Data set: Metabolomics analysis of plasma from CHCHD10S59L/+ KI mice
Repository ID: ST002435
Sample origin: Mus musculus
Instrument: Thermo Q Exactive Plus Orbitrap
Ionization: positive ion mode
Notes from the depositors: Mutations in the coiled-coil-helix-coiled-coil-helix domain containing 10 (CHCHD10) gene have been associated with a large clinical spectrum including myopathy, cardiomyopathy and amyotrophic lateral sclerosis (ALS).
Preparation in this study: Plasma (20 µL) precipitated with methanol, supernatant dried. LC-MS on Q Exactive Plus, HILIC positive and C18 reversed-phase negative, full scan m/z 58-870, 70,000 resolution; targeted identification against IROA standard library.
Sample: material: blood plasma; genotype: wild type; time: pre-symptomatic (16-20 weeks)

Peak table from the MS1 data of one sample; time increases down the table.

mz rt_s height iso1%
60.045 417 3.0e5 -
86.061 417 5.9e5 -
813.614 417 8.9e5 -
795.612 417 8.0e5 -
309.932 417 3.8e5 -
102.056 417 3.8e5 -
796.623 417 1.3e6 50
393.894 417 4.6e5 -
326.281 417 4.1e5 25
832.561 417 3.6e5 47
104.053 418 2.0e6 4
151.144 418 1.7e6 8
83.061 418 1.1e6 -
98.985 418 3.3e5 -
122.097 418 1.3e6 -
792.593 418 1.5e6 41
531.428 418 6.0e5 -
830.552 418 4.2e5 46
125.000 418 3.3e5 -
364.237 418 2.8e5 24
828.554 418 2.7e5 43
74.097 418 5.6e5 -
796.588 419 1.1e6 52
61.041 419 4.7e5 -
122.097 419 1.2e6 -
478.294 419 6.6e5 27
61.041 420 4.8e5 -
125.000 420 3.5e5 -
122.097 421 1.3e6 -
804.556 421 9.8e5 52
88.076 421 1.1e6 -
826.600 421 3.5e5 45
828.685 421 3.1e5 53
826.670 421 3.0e5 -
132.102 421 2.0e6 -
454.294 421 1.5e6 21
112.076 421 5.4e5 -
125.000 421 5.3e5 -
106.087 423 2.0e6 -
850.575 423 1.1e6 53
818.512 423 1.7e6 50
260.186 423 1.5e6 15
806.547 423 4.5e5 63
517.353 423 2.9e5 29
86.061 423 5.5e5 -
61.041 423 4.6e5 -
479.397 423 3.0e5 41
800.655 423 1.2e6 53
72.082 423 3.5e5 -
144.982 423 3.4e5 -
816.647 424 9.5e5 40
74.097 424 7.0e5 -
744.593 424 5.1e5 44
840.580 424 2.8e5 48
88.076 424 1.2e6 -
125.000 424 4.4e5 -
798.640 424 2.9e5 48
768.557 424 2.9e5 53
834.587 424 1.7e6 53
838.575 424 6.9e5 56
802.670 424 6.8e5 48
742.578 424 6.6e5 45
799.607 425 3.8e5 -
98.985 425 7.5e5 -
237.087 425 2.8e5 -
798.603 426 7.2e5 -
828.576 426 4.3e5 33
83.061 426 1.1e6 -
172.133 427 3.8e5 -
818.594 427 5.2e5 62
58.065 427 2.7e5 -
798.566 427 7.4e5 -
147.085 427 6.3e5 -
74.061 427 3.8e5 -
98.985 428 2.0e6 -
787.173 428 4.4e5 49
73.029 428 3.1e5 -
327.009 428 2.8e5 -
149.100 428 1.1e6 -
114.092 428 5.8e5 -
786.013 428 4.7e5 -
112.076 428 6.9e5 -
770.608 428 8.6e5 55
324.229 428 2.7e5 -
88.076 429 1.1e6 -
804.552 429 3.9e5 68
151.116 429 7.5e5 -
100.076 429 4.4e5 -
770.572 429 1.7e6 56
122.097 429 1.2e6 -
830.556 429 1.0e6 56
776.610 429 4.5e5 -
810.580 429 4.4e5 -
810.544 430 1.6e6 41
343.296 430 1.5e6 18
844.512 430 4.0e5 -
240.233 430 3.2e5 -
381.253 430 5.6e5 -
794.511 430 5.0e5 43
718.577 430 5.0e5 48
173.092 430 6.1e5 -
828.614 431 3.7e5 -
149.101 431 9.6e5 -
185.077 432 7.9e5 -
477.381 432 4.5e5 -
809.035 432 3.5e5 -
759.101 432 3.2e5 77
174.076 433 7.5e5 -
758.024 433 7.7e5 62
808.031 433 4.7e5 -
824.580 433 4.3e5 -
785.531 433 4.8e5 -
583.354 433 4.7e5 -
215.085 433 3.8e5 -
820.551 434 6.2e5 64
759.136 434 6.0e5 56
856.572 434 5.9e5 66
827.600 434 3.5e5 -
180.112 434 3.2e5 -
217.108 434 2.7e5 -
104.108 434 4.8e5 -
166.063 434 4.1e5 -
842.593 434 6.0e5 69
808.532 434 5.1e5 -
826.599 434 6.9e5 -
834.588 435 8.8e5 49
830.593 435 6.0e5 51
794.511 435 4.8e5 64
814.598 435 6.9e5 58
678.472 435 3.4e5 -
831.560 435 5.6e5 -
718.577 435 5.3e5 -
770.512 435 6.5e5 -
782.513 435 5.7e5 62
61.041 435 5.0e5 -
832.572 436 1.2e6 58
122.925 436 3.2e5 -
86.061 436 6.6e5 -
72.082 436 4.3e5 -
830.556 436 1.4e6 -
125.000 436 5.0e5 -
854.533 436 1.7e6 59
839.539 436 1.0e6 -
822.566 436 8.0e5 -
74.097 436 5.1e5 -
836.520 437 6.9e5 47
401.297 437 4.6e5 27
840.548 437 5.4e5 -
823.570 437 4.1e5 -
355.203 437 3.5e5 26
125.000 438 5.3e5 -
400.795 438 8.9e5 14
61.041 438 4.9e5 -
141.959 438 4.0e5 -
852.515 438 3.9e5 56
730.541 438 1.2e6 45
83.061 439 9.6e5 -
721.596 439 6.5e5 24
112.076 439 6.0e5 -
834.506 439 3.8e5 44
399.787 439 3.6e5 -
720.592 440 1.3e6 -
74.097 440 4.6e5 -
325.166 440 3.9e5 41
810.532 440 3.7e5 47
802.562 440 1.1e6 59
392.291 440 3.4e5 -
786.567 441 1.3e6 56
74.097 441 5.1e5 -
784.551 441 3.3e5 45
83.061 441 9.7e5 -
720.556 441 8.4e5 41
650.441 441 4.9e5 32
393.299 441 1.1e6 24
138.055 441 3.8e5 -
61.041 441 4.3e5 -
785.591 441 4.1e5 -
390.781 441 3.8e5 -
98.985 442 4.6e5 -
391.789 442 5.5e5 -
125.000 442 5.1e5 -
391.285 442 4.0e5 -
476.350 442 3.1e5 29
784.588 442 9.1e5 -
782.572 442 7.1e5 -
803.529 443 1.0e6 -
688.456 443 3.3e5 42
795.537 443 6.8e5 -
706.540 443 1.4e6 42
83.061 443 1.1e6 -
386.779 444 1.8e6 -
794.533 444 1.4e6 -
805.545 444 1.1e6 -
125.000 444 5.5e5 -
112.076 444 5.9e5 -
98.985 444 5.3e5 -
394.777 444 2.9e5 -
88.076 445 1.2e6 -
770.536 445 1.0e6 47
387.281 445 8.3e5 40
